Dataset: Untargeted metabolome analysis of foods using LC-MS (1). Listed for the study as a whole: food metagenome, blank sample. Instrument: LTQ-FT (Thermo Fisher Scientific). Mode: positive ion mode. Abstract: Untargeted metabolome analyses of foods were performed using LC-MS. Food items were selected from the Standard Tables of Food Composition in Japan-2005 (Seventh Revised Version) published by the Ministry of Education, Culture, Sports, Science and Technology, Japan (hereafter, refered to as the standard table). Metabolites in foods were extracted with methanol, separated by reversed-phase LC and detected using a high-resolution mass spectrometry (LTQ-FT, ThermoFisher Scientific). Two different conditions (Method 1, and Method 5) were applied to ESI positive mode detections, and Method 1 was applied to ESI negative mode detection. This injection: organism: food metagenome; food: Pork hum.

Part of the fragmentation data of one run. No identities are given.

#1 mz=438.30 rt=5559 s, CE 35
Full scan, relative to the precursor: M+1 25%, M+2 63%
m/z          rel_int (%)
=========================
420.3376     100
284.3367     24

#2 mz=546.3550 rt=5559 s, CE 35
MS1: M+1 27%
m/z          rel_int (%)
=========================
528.4717     100
184.1402     55
258.1022     4
423.2866     4
361.2648     4
527.5131     3
436.4158     2

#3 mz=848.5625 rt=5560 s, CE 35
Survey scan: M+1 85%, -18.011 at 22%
m/z          rel_int (%)
=========================
830.4381     100
831.5827     60
678.3539     50
641.7812     50
793.0955     45
690.1284     28
812.2130     27
829.2068     21

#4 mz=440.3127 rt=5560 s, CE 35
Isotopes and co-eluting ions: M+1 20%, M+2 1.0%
m/z          rel_int (%)
=========================
422.1575     100
397.2328     33
379.2456     3

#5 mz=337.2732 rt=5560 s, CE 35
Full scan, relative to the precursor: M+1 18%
m/z          rel_int (%)
=========================
261.2859     100
319.3510     52
243.2206     43
279.2574     29
263.2470     16
179.0792     5
245.2603     5
163.0314     4
165.0177     4
281.1711     4
173.0815     3
267.1558     3
136.9683     3
177.2043     3
151.0834     2
181.0269     2
208.9994     2
229.0717     2

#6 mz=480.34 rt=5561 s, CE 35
m/z          rel_int (%)
=========================
462.4406     100
461.2693     56
401.8845     28
339.3703     22
168.8017     8

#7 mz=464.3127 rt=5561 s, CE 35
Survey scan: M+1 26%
m/z          rel_int (%)
=========================
447.4543     100
311.3514     26
446.6521     18
310.3450     3

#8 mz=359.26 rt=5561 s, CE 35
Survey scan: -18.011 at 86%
m/z          rel_int (%)
=========================
341.2413     100
251.2767     30
265.2652     12
233.1203     4
247.2656     3
315.3576     3
303.3152     2

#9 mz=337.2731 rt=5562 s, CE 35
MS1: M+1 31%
m/z          rel_int (%)
=========================
261.2806     100
319.3326     61
243.3048     42
279.2541     35
263.2204     19
177.1008     10
281.2371     7
245.2862     7
179.0421     5
165.1604     4
187.1570     4
149.1188     4
163.0852     4
200.9954     3
150.9730     3
137.1095     3
223.2593     3
195.1850     3
159.1628     3
291.7176     3
124.9676     3
189.1696     2
112.9596     2

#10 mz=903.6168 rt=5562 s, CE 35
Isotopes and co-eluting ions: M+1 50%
m/z          rel_int (%)
=========================
651.6766     100
465.9438     53
440.0331     44
330.8824     42
885.2553     30

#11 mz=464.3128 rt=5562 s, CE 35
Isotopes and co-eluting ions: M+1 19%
m/z          rel_int (%)
=========================
447.3543     100
446.3341     20
422.1166     2

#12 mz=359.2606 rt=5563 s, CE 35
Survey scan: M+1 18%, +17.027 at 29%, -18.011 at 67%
m/z          rel_int (%)
=========================
341.3081     100
251.3088     33
143.0185     4
247.1895     2
158.9831     2
273.2621     2

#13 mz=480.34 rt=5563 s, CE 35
m/z          rel_int (%)
=========================
463.3450     100
462.3364     89
445.2282     43
471.0046     38
286.0170     23

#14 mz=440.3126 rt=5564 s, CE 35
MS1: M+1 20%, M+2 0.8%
m/z          rel_int (%)
=========================
423.3224     100
422.2431     46
398.2887     26
397.2953     15
380.2174     2

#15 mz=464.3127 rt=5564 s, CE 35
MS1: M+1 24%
m/z          rel_int (%)
=========================
447.2908     100
446.3575     70
310.3578     25
292.3455     3
422.3947     2

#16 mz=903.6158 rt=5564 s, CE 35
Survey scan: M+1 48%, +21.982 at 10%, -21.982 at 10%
m/z          rel_int (%)
=========================
885.9586     100
464.1724     98
771.5193     84
625.4930     33
884.7142     32
682.0541     30
692.5898     25
831.1353     15

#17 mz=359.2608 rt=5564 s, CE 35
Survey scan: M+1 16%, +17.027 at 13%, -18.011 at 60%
m/z          rel_int (%)
=========================
341.2498     100
251.2016     19
265.2388     16
342.2094     5
187.1886     4
315.1707     3
297.8947     2

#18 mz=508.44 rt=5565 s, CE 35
m/z          rel_int (%)
=========================
490.3306     100
184.2283     34
441.1178     12
213.1701     9
491.5909     8
447.4083     8
461.9555     7
459.1468     6
323.0822     5
285.2425     4

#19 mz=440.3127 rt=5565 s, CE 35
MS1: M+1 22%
m/z          rel_int (%)
=========================
423.2337     100
422.2198     42
398.2250     24
397.1406     14

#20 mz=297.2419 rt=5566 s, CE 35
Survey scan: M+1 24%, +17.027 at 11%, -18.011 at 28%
m/z          rel_int (%)
=========================
279.1711     100
239.1253     4
261.3057     3
197.0174     3
221.1982     2

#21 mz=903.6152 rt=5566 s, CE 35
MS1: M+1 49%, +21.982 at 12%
m/z          rel_int (%)
=========================
843.7385     100
401.2535     44
885.7218     35
440.3919     18
587.0086     13
843.1022     11

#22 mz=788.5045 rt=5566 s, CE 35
m/z          rel_int (%)
=========================
752.4889     100
770.4640     85
632.4830     47
629.5788     41
654.7248     36
769.3696     31
611.5674     28
614.4974     20
382.3491     18
652.2999     17
672.2551     16
408.2762     16
683.7094     13
351.3944     12
702.3135     11
647.5694     10
675.5388     8
621.6785     8
718.5215     8
703.2430     8
528.6013     7
709.8104     6
753.5588     6
701.3312     6
474.4377     6
546.6634     6
771.6479     5
491.5180     5

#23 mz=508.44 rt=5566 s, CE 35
m/z          rel_int (%)
=========================
490.4901     100
382.4052     14
167.1741     10
366.8349     8
497.8276     7
263.2699     5
347.2908     4
491.3536     3

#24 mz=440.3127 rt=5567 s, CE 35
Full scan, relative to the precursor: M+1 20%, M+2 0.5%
m/z          rel_int (%)
=========================
422.2169     100
423.2355     59
397.1953     26
398.2508     13
379.1933     2

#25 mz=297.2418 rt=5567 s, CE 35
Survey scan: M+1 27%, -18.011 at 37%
m/z          rel_int (%)
=========================
279.1833     100
261.2801     4
238.9200     4
197.1088     3
221.1687     2
139.0755     2

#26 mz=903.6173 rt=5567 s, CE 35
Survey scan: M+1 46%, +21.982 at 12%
m/z          rel_int (%)
=========================
380.7799     100
463.2519     52
464.3072     27

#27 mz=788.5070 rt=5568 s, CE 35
m/z          rel_int (%)
=========================
752.5891     100
770.5026     68
769.8158     43
632.1766     34
771.4390     16
652.4908     16
709.8188     12
650.0678     11
696.0073     9
441.2437     7
672.1768     7
629.7807     6
753.4267     6
331.2317     6
641.6135     6
723.8738     5
614.5928     5
565.1216     4

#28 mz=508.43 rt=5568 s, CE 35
m/z          rel_int (%)
=========================
490.3987     100
367.3272     62
287.1482     23
241.8911     8
150.8484     7
183.9272     6
491.2846     4
249.0204     4
147.0860     4
410.4546     3
329.3096     3

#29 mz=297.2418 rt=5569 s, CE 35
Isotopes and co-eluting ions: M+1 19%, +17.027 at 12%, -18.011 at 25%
m/z          rel_int (%)
=========================
279.2469     100
261.2745     8
239.1160     4
237.1725     2

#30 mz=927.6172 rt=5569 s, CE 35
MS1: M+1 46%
m/z          rel_int (%)
=========================
829.3520     100
500.4351     85
464.3769     67
292.6941     57
853.3574     35

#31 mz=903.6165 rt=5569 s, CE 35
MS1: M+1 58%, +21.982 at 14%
m/z          rel_int (%)
=========================
753.4918     100
663.5125     91
886.5185     73
652.0082     12

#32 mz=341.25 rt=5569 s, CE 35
m/z          rel_int (%)
=========================
323.3358     100
173.0679     8
247.2276     7
159.1399     5
210.8997     5
223.1212     4
245.1123     4
281.2303     4
116.9034     3
218.9310     3
169.1774     3
304.9841     2
253.2422     2
134.9788     2
312.9416     2
148.9909     2

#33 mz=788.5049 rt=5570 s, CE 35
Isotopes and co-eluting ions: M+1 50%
m/z          rel_int (%)
=========================
770.5723     100
752.1589     62
614.5884     54
709.5192     41
537.3671     36
769.9580     29
752.8535     26
646.4365     15
667.7764     14
607.6575     14
647.7878     13
393.8955     10
327.8597     6
632.5135     5
531.5103     5
771.2579     5

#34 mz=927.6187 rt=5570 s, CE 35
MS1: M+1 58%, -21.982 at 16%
m/z          rel_int (%)
=========================
605.5276     100
464.4193     44
671.3994     19
417.3951     14
827.2217     13
860.8297     8

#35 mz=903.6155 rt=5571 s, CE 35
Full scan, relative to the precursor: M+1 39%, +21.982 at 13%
m/z          rel_int (%)
=========================
847.1065     100
465.5686     86

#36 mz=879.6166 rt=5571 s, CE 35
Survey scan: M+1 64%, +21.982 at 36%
m/z          rel_int (%)
=========================
635.6071     100
673.7252     39
805.0333     39
541.5145     38
612.3370     29
422.3184     16
861.7532     9

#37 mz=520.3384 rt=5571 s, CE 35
m/z          rel_int (%)
=========================
502.4105     100
503.5239     63
184.1180     19
504.7679     4
347.0305     3

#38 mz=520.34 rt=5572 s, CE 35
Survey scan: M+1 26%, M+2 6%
m/z          rel_int (%)
=========================
502.5109     100
223.2052     6
184.0926     4
390.4758     2

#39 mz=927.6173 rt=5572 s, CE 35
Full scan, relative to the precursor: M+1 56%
m/z          rel_int (%)
=========================
751.6760     100
593.8947     94
464.4954     58
671.6291     24
667.5335     19
750.3868     17
643.7090     16
647.1608     9

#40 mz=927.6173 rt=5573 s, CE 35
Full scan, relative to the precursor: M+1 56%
m/z          rel_int (%)
=========================
553.3651     100
867.2964     67
464.2323     50
472.8289     41
461.2527     39
898.9116     25
597.5082     12

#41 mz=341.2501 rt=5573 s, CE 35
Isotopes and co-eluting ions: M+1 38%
m/z          rel_int (%)
=========================
323.2466     100
294.9986     5
305.2081     4
210.9329     4
173.0409     3
169.1443     2

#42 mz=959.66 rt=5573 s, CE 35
m/z          rel_int (%)
=========================
426.4615     100
327.9774     24
898.3340     16

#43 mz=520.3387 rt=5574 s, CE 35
m/z          rel_int (%)
=========================
502.3986     100
184.0511     17
190.9220     3
471.5782     2

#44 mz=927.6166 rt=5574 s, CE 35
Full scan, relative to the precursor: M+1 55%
m/z          rel_int (%)
=========================
672.6088     100
673.5194     57
892.5082     44
465.4920     39
667.7169     32
910.9480     28
910.2097     24
884.6727     23
671.3060     19
868.1440     16
479.6613     16
632.0692     15
869.4929     14
577.3049     14
464.4435     12
864.3284     10
911.9733     8
483.7183     8
900.9286     7
452.3607     7

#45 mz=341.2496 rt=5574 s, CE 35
m/z          rel_int (%)
=========================
323.3456     100
320.2347     28
247.1942     17
149.1280     14
183.1438     14
321.3752     8
163.1925     7
291.0724     5
186.8047     5
121.1005     5
211.0915     4
131.0882     4
113.9716     4
287.1744     4
158.9372     4
299.2458     3
310.1595     3
165.0036     3
172.8960     2
177.0069     2

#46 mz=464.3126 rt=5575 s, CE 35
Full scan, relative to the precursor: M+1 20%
m/z          rel_int (%)
=========================
448.3228     100
447.2184     19
311.3323     12

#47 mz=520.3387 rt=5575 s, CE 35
m/z          rel_int (%)
=========================
503.5389     100
451.3445     20
265.1769     12
260.2666     12
247.0679     10
184.1099     6
482.2018     5
411.1721     5
460.4969     4
472.6991     3

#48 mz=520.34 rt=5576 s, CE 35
m/z          rel_int (%)
=========================
502.4333     100
184.1023     22
477.1283     2

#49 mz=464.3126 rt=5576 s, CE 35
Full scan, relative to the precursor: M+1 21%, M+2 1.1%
m/z          rel_int (%)
=========================
448.4017     100
447.3515     28
311.3378     11
310.3762     10
446.3222     4

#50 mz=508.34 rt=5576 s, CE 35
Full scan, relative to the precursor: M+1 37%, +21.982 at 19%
m/z          rel_int (%)
=========================
490.3967     100
184.1104     15
491.1243     11
411.2128     8
332.0379     7
319.2990     4
421.1828     4
441.6719     4
337.3790     4
285.2030     4
300.7996     2
181.0827     2

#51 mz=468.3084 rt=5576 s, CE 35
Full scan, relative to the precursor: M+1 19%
m/z          rel_int (%)
=========================
450.2169     100
327.3119     35
449.0658     12
396.0980     6
373.7975     4
419.1164     3
313.1926     2
409.2534     2
